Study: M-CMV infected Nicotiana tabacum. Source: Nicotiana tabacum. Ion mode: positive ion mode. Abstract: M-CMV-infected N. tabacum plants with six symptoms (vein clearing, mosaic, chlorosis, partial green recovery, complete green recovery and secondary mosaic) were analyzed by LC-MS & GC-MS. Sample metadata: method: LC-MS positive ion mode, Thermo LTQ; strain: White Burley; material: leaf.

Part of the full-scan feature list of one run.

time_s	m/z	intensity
371	733.6	1.4e4
371	645.5	1.4e4
371	390.6	1.2e4
371	952.6	1.1e4
372	881.0	4.2e4
372	698.9	3.3e4
372	943.4	1.3e4
372	834.3	1.2e4
372	666.6	1.1e4
372	639.8	2.4e4
372	791.9	2.0e4
372	921.9	1.1e4
373	670.9	3.2e4
373	683.6	1.6e4
373	892.6	1.5e4
373	798.5	4.1e4
373	409.2	3.2e4
373	160.4	2.2e4
373	940.7	1.3e4
373	972.6	1.1e4
373	462.1	1.1e4
374	885.8	4.5e4
374	633.9	3.3e4
374	748.8	2.1e4
374	964.6	2.0e4
374	877.8	1.9e4
374	585.7	1.6e4
374	994.5	1.4e4
374	948.9	1.1e4
374	834.9	1.1e4
374	829.8	4.6e4
374	854.9	4.1e4
374	937.6	2.4e4
374	901.8	2.2e4
374	594.4	1.9e4
374	747.8	1.7e4
374	871.8	1.7e4
374	860.6	1.5e4
374	725.8	1.5e4
374	653.8	1.2e4
374	684.6	1.2e4
375	844.9	2.8e4
375	742.4	2.4e4
375	861.6	1.8e4
375	918.5	1.3e4
375	993.1	1.1e4
375	904.7	5.5e4
375	938.6	3.0e4
375	842.5	2.0e4
375	921.0	1.7e4
375	894.9	1.5e4
375	787.7	1.3e4
375	193.0	1.2e4
375	688.1	1.2e4
375	758.4	1.2e4
375	975.7	1.1e4
375	993.8	1.1e4
376	682.2	3.3e4
376	910.6	3.0e4
376	865.6	2.2e4
376	722.7	1.8e4
376	921.5	1.4e4
376	897.0	1.4e4
376	812.6	1.4e4
376	684.2	1.3e4
376	832.8	1.3e4
376	949.7	1.3e4
376	809.7	1.3e4
376	784.6	1.3e4
376	686.3	1.3e4
376	792.6	1.3e4
376	959.0	1.3e4
376	419.2	1.3e4
376	687.3	1.2e4
376	688.8	1.1e4
376	838.7	1.1e4
376	845.5	6.3e4
376	702.6	3.9e4
376	767.6	3.7e4
376	930.6	3.4e4
376	654.5	3.1e4
376	937.9	3.0e4
376	681.5	3.0e4
376	855.9	2.9e4
376	659.9	2.9e4
376	958.5	2.0e4
376	642.5	1.7e4
376	640.7	1.7e4
376	986.8	1.4e4
376	893.1	1.2e4
376	732.6	1.2e4
376	719.9	1.1e4
376	840.5	6.0e4
376	367.5	4.7e4
376	647.8	4.1e4
376	862.6	3.2e4
376	141.1	2.9e4
376	780.5	2.8e4
376	810.2	2.4e4
376	852.8	2.0e4
